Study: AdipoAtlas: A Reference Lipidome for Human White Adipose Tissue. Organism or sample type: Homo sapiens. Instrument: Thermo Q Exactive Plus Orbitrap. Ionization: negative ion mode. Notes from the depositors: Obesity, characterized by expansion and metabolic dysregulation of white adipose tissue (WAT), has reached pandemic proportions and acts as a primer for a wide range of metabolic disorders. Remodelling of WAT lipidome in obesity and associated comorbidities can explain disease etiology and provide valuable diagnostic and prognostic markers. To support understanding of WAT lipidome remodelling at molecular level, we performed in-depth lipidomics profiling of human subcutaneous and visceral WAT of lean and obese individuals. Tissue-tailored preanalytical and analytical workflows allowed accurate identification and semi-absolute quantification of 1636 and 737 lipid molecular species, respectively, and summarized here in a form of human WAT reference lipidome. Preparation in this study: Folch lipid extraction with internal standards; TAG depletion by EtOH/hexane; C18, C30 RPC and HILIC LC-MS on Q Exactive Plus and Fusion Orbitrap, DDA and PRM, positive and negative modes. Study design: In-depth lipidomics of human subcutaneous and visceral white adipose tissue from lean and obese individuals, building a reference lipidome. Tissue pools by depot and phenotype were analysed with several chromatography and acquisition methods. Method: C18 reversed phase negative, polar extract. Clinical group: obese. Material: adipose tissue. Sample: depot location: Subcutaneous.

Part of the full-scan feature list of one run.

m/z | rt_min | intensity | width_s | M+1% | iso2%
228.010 | 1.29 | 4.6e4 | 6 | - | -
150.002 | 1.30 | 1.5e5 | 9 | - | -
209.095 | 1.30 | 7.4e4 | 14 | - | -
259.092 | 1.30 | 3.9e4 | 9 | - | -
190.051 | 1.31 | 5.8e4 | 11 | - | -
185.118 | 1.33 | 1.5e5 | 17 | 13 | -
156.066 | 1.33 | 7.5e4 | 9 | - | -
310.164 | 1.33 | 6.4e4 | 10 | - | -
160.976 | 1.33 | 4.3e4 | 8 | - | -
173.118 | 1.34 | 4.1e5 | 13 | 11 | -
223.055 | 1.34 | 3.9e5 | 10 | 13 | 6
263.877 | 1.35 | 8.9e5 | 11 | - | -
257.096 | 1.35 | 8.5e5 | 9 | 12 | -
265.875 | 1.35 | 4.7e5 | 11 | - | -
310.992 | 1.35 | 1.1e5 | 10 | - | -
396.885 | 1.35 | 6.4e4 | 9 | - | -
102.949 | 1.36 | 4.7e5 | 131 | - | -
300.963 | 1.36 | 4.5e5 | 11 | - | -
267.002 | 1.36 | 1.6e5 | 9 | 13 | -
267.873 | 1.36 | 1.2e5 | 11 | - | -
363.774 | 1.36 | 7.9e4 | 10 | - | -
304.959 | 1.36 | 7.0e4 | 11 | - | -
371.901 | 1.36 | 5.8e4 | 56 | - | -
146.939 | 1.36 | 1.2e6 | 89 | 3 | -
166.982 | 1.36 | 2.5e5 | 10 | - | -
229.916 | 1.36 | 1.2e5 | 11 | - | -
144.943 | 1.36 | 8.8e4 | 127 | - | -
145.942 | 1.36 | 4.0e4 | 146 | - | -
329.233 | 1.37 | 7.7e4 | 11 | - | -
166.978 | 1.37 | 4.7e4 | 7 | - | -
375.843 | 1.37 | 4.4e4 | 48 | - | -
181.974 | 1.38 | 4.9e5 | 6 | 9 | 9
162.026 | 1.38 | 1.7e5 | 9 | - | -
141.092 | 1.38 | 9.7e4 | 12 | - | -
125.097 | 1.38 | 6.2e4 | 22 | - | -
145.931 | 1.38 | 4.0e4 | 50 | - | -
273.906 | 1.38 | 3.9e4 | 10 | - | -
147.939 | 1.38 | 3.5e4 | 118 | - | -
302.961 | 1.39 | 3.2e5 | 10 | 15 | -
167.975 | 1.39 | 3.0e5 | 10 | 9 | -
152.035 | 1.39 | 2.1e5 | 11 | - | -
431.973 | 1.39 | 1.5e5 | 7 | 22 | 42
336.859 | 1.39 | 1.1e5 | 51 | - | -
301.880 | 1.39 | 8.2e4 | 11 | - | -
269.001 | 1.39 | 7.5e4 | 10 | - | -
301.967 | 1.39 | 7.3e4 | 9 | - | -
312.990 | 1.39 | 6.5e4 | 8 | - | -
264.881 | 1.39 | 6.4e4 | 11 | - | -
361.776 | 1.39 | 6.2e4 | 10 | - | -
353.161 | 1.39 | 6.0e4 | 8 | - | -
233.966 | 1.39 | 4.6e4 | 11 | - | -
169.087 | 1.40 | 2.5e5 | 23 | 12 | -
311.909 | 1.40 | 9.7e4 | 11 | - | -
231.915 | 1.40 | 5.5e4 | 12 | - | -
191.929 | 1.40 | 4.5e4 | 66 | - | -
365.771 | 1.40 | 4.5e4 | 10 | - | -
134.007 | 1.40 | 3.9e4 | 7 | - | -
199.134 | 1.41 | 1.8e5 | 9 | 13 | -
291.852 | 1.41 | 4.1e4 | 11 | - | -
160.106 | 1.43 | 4.3e4 | 21 | - | -
207.931 | 1.43 | 5.0e5 | 104 | - | -
163.941 | 1.43 | 6.7e4 | 56 | - | -
152.978 | 1.43 | 6.5e4 | 55 | - | -
308.864 | 1.43 | 5.8e4 | 48 | - | -
237.070 | 1.44 | 5.8e5 | 10 | 12 | -
171.103 | 1.45 | 4.2e5 | 21 | 11 | -
187.134 | 1.46 | 1.2e5 | 23 | 12 | -
146.923 | 1.46 | 1.0e5 | 162 | - | -
160.976 | 1.46 | 4.9e4 | 8 | - | -
123.902 | 1.47 | 1.3e5 | 48 | - | -
334.969 | 1.47 | 7.2e4 | 10 | - | -
217.144 | 1.47 | 6.2e4 | 12 | - | -
122.894 | 1.47 | 4.9e4 | 45 | - | -
336.967 | 1.47 | 4.7e4 | 11 | - | -
249.153 | 1.47 | 4.7e4 | 10 | - | -
153.912 | 1.47 | 3.9e4 | 36 | - | -
235.926 | 1.48 | 6.1e5 | 130 | 5 | -
298.202 | 1.49 | 5.0e4 | 19 | - | -
166.051 | 1.50 | 7.8e4 | 13 | - | -
118.927 | 1.50 | 4.9e4 | 69 | - | -
157.863 | 1.50 | 4.5e4 | 44 | - | -
115.076 | 1.50 | 3.9e4 | 12 | - | -
199.899 | 1.51 | 9.4e4 | 48 | - | -
191.932 | 1.51 | 5.2e4 | 134 | - | -
205.936 | 1.51 | 4.0e4 | 38 | - | -
222.085 | 1.52 | 1.6e5 | 13 | - | -
215.868 | 1.55 | 7.1e5 | 48 | - | -
211.088 | 1.55 | 2.3e5 | 14 | 14 | -
280.192 | 1.55 | 1.1e5 | 17 | - | -
211.134 | 1.55 | 6.7e4 | 16 | - | -
239.903 | 1.55 | 5.5e4 | 50 | - | -
233.931 | 1.55 | 5.1e4 | 47 | - | -
173.926 | 1.55 | 3.6e5 | 78 | - | -
189.871 | 1.55 | 8.3e4 | 47 | - | -
148.919 | 1.55 | 4.4e4 | 135 | - | -
130.087 | 1.57 | 4.9e4 | 13 | - | -
256.955 | 1.59 | 1.6e5 | 251 | - | -
298.110 | 1.59 | 4.2e4 | 12 | - | -
289.069 | 1.60 | 1.1e5 | 13 | 19 | -
257.093 | 1.60 | 6.0e4 | 13 | - | -
144.923 | 1.61 | 1.4e5 | 82 | - | -
119.907 | 1.61 | 4.4e4 | 56 | - | -
225.897 | 1.62 | 5.8e5 | 48 | 3 | -
217.865 | 1.62 | 4.8e5 | 47 | - | -
297.107 | 1.62 | 2.7e5 | 12 | - | -
290.197 | 1.62 | 5.4e4 | 16 | - | -
174.926 | 1.62 | 5.3e4 | 49 | - | -
135.902 | 1.62 | 4.3e4 | 39 | - | -
150.983 | 1.64 | 2.8e5 | 158 | - | -
117.929 | 1.64 | 1.8e5 | 80 | - | -
134.988 | 1.64 | 7.9e4 | 64 | - | -
125.899 | 1.64 | 4.5e4 | 48 | - | -
272.187 | 1.64 | 3.6e4 | 13 | - | -
207.976 | 1.65 | 7.2e4 | 140 | - | -
179.936 | 1.65 | 3.8e4 | 58 | - | -
114.934 | 1.66 | 8.0e4 | 76 | - | -
219.845 | 1.66 | 4.9e4 | 51 | - | -
213.150 | 1.67 | 4.1e4 | 30 | - | -
187.942 | 1.68 | 8.5e4 | 228 | - | -
207.103 | 1.68 | 3.8e4 | 15 | - | -
180.982 | 1.68 | 4.9e4 | 114 | - | -
243.160 | 1.68 | 4.2e4 | 17 | - | -
219.862 | 1.69 | 8.1e4 | 43 | - | -
243.097 | 1.69 | 4.2e4 | 9 | - | -
307.856 | 1.70 | 8.3e4 | 100 | - | -
339.074 | 1.70 | 6.2e4 | 11 | - | -
193.087 | 1.71 | 6.7e4 | 12 | - | -
291.070 | 1.71 | 3.9e4 | 17 | - | -
210.950 | 1.71 | 3.7e4 | 47 | - | -
125.873 | 1.72 | 3.5e5 | 47 | - | -
197.902 | 1.72 | 2.7e5 | 48 | - | -
187.874 | 1.72 | 1.1e5 | 45 | - | -
242.105 | 1.72 | 1.1e5 | 12 | - | -
309.089 | 1.72 | 8.5e4 | 11 | - | -
236.078 | 1.72 | 8.2e4 | 12 | - | -
229.874 | 1.72 | 8.0e4 | 48 | - | -
103.920 | 1.72 | 7.6e4 | 99 | - | -
349.029 | 1.72 | 5.5e4 | 11 | - | -
124.955 | 1.72 | 3.6e4 | 36 | - | -
340.003 | 1.72 | 3.6e4 | 11 | - | -
135.031 | 1.73 | 1.5e5 | 15 | - | -
213.873 | 1.73 | 5.2e4 | 43 | - | -
241.102 | 1.75 | 9.6e5 | 12 | - | -
173.118 | 1.75 | 3.4e5 | 12 | 10 | -
339.000 | 1.75 | 2.9e5 | 12 | - | -
340.998 | 1.75 | 2.0e5 | 11 | 12 | 23
227.894 | 1.75 | 1.8e5 | 49 | - | -
253.144 | 1.75 | 8.8e4 | 16 | - | -
229.144 | 1.75 | 7.9e4 | 13 | - | -
337.992 | 1.75 | 4.4e4 | 11 | - | -
129.867 | 1.75 | 4.0e4 | 40 | - | -
164.072 | 1.75 | 6.8e4 | 12 | - | -
443.831 | 1.75 | 4.4e4 | 49 | - | -
338.859 | 1.78 | 5.4e4 | 49 | - | -
184.916 | 1.78 | 4.3e4 | 65 | - | -
209.834 | 1.81 | 9.6e4 | 41 | - | -
223.902 | 1.81 | 4.2e4 | 42 | - | -
127.870 | 1.82 | 2.1e5 | 48 | - | -
161.850 | 1.82 | 5.8e4 | 39 | - | -
163.847 | 1.82 | 4.7e4 | 36 | - | -
270.207 | 1.82 | 4.2e4 | 14 | - | -
295.155 | 1.82 | 4.2e4 | 16 | - | -
177.092 | 1.82 | 4.0e4 | 12 | - | -
197.808 | 1.82 | 3.6e4 | 35 | - | -
163.897 | 1.83 | 7.5e4 | 51 | - | -
288.937 | 1.84 | 4.9e4 | 32 | - | -
360.212 | 1.84 | 3.6e4 | 17 | - | -
205.840 | 1.85 | 2.8e5 | 41 | - | -
365.090 | 1.85 | 4.0e4 | 20 | - | -
261.107 | 1.86 | 6.3e4 | 11 | - | -
207.837 | 1.87 | 2.6e5 | 44 | - | -
134.895 | 1.87 | 7.7e4 | 58 | - | -
160.976 | 1.87 | 5.4e4 | 44 | - | -
293.087 | 1.94 | 8.4e4 | 12 | - | -
288.937 | 1.94 | 5.2e4 | 4 | - | -
176.962 | 1.97 | 6.1e4 | 207 | - | -
148.939 | 1.99 | 4.1e4 | 171 | - | -
214.051 | 2.00 | 3.9e4 | 15 | - | -
288.936 | 2.01 | 4.9e4 | 3 | - | -
236.105 | 2.03 | 4.2e5 | 3 | - | -
497.138 | 2.09 | 8.3e4 | 14 | - | -
419.122 | 2.09 | 4.4e4 | 14 | - | -
293.183 | 2.10 | 5.0e4 | 6 | - | -
419.043 | 2.13 | 4.8e4 | 14 | - | -
293.184 | 2.13 | 8.1e4 | 13 | - | -
223.134 | 2.13 | 3.6e4 | 18 | - | -
206.973 | 2.15 | 1.1e6 | 4 | - | -
272.036 | 2.15 | 4.5e4 | 10 | - | -
221.154 | 2.16 | 5.8e5 | 13 | - | -
429.150 | 2.16 | 2.6e5 | 14 | 21 | -
387.286 | 2.16 | 1.7e5 | 11 | 25 | -
429.073 | 2.16 | 8.3e4 | 12 | - | -
211.134 | 2.16 | 6.5e4 | 18 | - | -
391.074 | 2.16 | 5.6e4 | 12 | - | -
559.108 | 2.16 | 4.5e4 | 13 | - | -
565.125 | 2.16 | 3.9e4 | 9 | - | -
491.121 | 2.17 | 1.1e5 | 14 | - | -
382.153 | 2.17 | 4.7e4 | 8 | - | -
331.149 | 2.17 | 4.4e4 | 12 | - | -
361.163 | 2.18 | 1.1e6 | 14 | 21 | 2
